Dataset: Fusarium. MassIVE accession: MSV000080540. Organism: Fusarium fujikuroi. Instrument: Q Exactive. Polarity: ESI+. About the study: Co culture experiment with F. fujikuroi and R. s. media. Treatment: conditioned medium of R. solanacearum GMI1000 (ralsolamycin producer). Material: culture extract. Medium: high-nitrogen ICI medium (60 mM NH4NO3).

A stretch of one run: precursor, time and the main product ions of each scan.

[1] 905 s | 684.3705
<mz>508.340 509.341 526.350 596.356 597.359 598.362</mz>
<intensity>16 6 7 100 41 7</intensity>

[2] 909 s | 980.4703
<mz>107.050 135.081 136.084 173.096 209.118 227.083 228.087 229.080 325.180 326.183 493.258 494.262 511.225</mz>
<intensity>5 100 7 13 44 66 8 9 27 6 14 4 8</intensity>

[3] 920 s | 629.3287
<mz>453.298 540.367 541.310 542.315 543.317</mz>
<intensity>9 50 100 36 6</intensity>

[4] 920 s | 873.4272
<mz>134.097 135.100 216.139 218.118 228.102 234.149 236.128 244.133 245.137 262.144 263.147 306.134 316.118 317.121 334.129 335.132 434.181 435.183</mz>
<intensity>100 8 6 30 12 28 7 94 14 55 9 26 25 6 31 5 24 5</intensity>

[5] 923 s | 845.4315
<mz>134.097 135.101 184.074 218.118 228.102 234.149 236.128 244.133 245.137 262.144 263.148 264.123 278.139 288.122 306.134 364.175 406.186 525.260</mz>
<intensity>88 8 14 19 34 23 20 100 15 57 12 11 15 9 23 14 17 21</intensity>

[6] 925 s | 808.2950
<mz>135.081 136.084 173.096 227.083 228.087 229.080</mz>
<intensity>44 5 8 100 18 37</intensity>

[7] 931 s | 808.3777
<mz>135.081 136.084 173.096 227.083 228.087 229.080 808.377</mz>
<intensity>57 6 9 100 17 38 12</intensity>

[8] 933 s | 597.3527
<mz>134.097 135.100 234.149 262.144 510.356</mz>
<intensity>100 9 13 12 4</intensity>

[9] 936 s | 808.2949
<mz>135.081 136.084 173.096 227.083 228.087 229.080</mz>
<intensity>52 6 9 100 16 36</intensity>

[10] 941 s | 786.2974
<mz>74.061 134.097 135.081 184.074 216.139 220.133 227.083 234.149 244.133 245.137 248.128 262.144 263.147 348.181 362.196 381.217 481.270 642.352</mz>
<intensity>5 94 4 4 13 7 6 25 100 8 7 77 6 6 21 6 6 6</intensity>

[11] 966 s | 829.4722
<mz>134.097 135.100 216.139 234.149 244.133 245.137 262.144 263.147 264.269 362.196 363.199 523.280</mz>
<intensity>62 7 6 18 100 20 58 12 5 15 4 4</intensity>

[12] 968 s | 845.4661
<mz>60.057 134.097 135.100 184.074 216.138 234.149 244.133 245.137 262.144 263.148 362.197</mz>
<intensity>15 66 8 11 4 20 100 22 62 12 13</intensity>

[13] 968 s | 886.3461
<mz>100.113 134.097 135.100 234.149 244.133 245.137 262.144 263.147 362.196 423.100 579.199</mz>
<intensity>4 36 8 10 100 33 31 13 6 8 5</intensity>

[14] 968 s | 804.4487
<mz>134.097 135.100 216.138 234.149 235.152 244.133 245.137 246.139 262.144 263.147 264.150 362.196 363.200 524.284 624.336</mz>
<intensity>48 16 4 16 9 100 65 12 64 42 9 10 11 8 5</intensity>

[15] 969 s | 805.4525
<mz>134.097 135.100 234.149 235.152 236.155 244.133 245.137 246.139 262.144 263.147 264.150 362.196 363.199 364.202 524.284 525.286 625.339 645.315</mz>
<intensity>54 24 16 13 5 100 93 34 62 57 22 8 12 9 6 9 6 15</intensity>

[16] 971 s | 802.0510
<mz>134.097 216.139 234.149 244.133 245.137 262.144 263.147 362.196 523.281 623.331</mz>
<intensity>39 4 15 100 17 66 12 12 7 5</intensity>

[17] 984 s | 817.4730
<mz>134.097 135.100 184.074 204.139 205.142 232.133 233.137 244.133 262.144 332.186</mz>
<intensity>100 10 53 44 6 48 7 10 4 9</intensity>

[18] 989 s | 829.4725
<mz>73.066 134.097 135.100 216.139 234.149 244.133 245.136 262.144 263.147 264.269 280.154 362.196 363.200</mz>
<intensity>7 62 6 6 20 100 18 59 12 11 4 16 4</intensity>

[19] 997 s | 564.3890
<mz>89.061 281.295 282.279 283.283 299.306 309.327 310.310 311.314 327.337 335.237 337.252 353.247 354.251 423.326 425.341</mz>
<intensity>6 23 100 8 22 22 97 9 20 14 5 18 5 7 21</intensity>

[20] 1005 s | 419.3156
<mz>57.071 71.087 72.090 85.102 100.113 149.024 150.027 167.034 376.260</mz>
<intensity>35 100 6 56 5 87 7 4 17</intensity>

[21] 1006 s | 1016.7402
<mz>227.143 319.243 337.253 338.255 397.310 398.313 415.320 425.341 485.326</mz>
<intensity>4 7 20 4 100 29 8 9 13</intensity>

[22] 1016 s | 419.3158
<mz>57.071 71.087 72.090 85.102 149.024 150.027 167.034 376.260</mz>
<intensity>30 89 4 48 100 9 6 15</intensity>
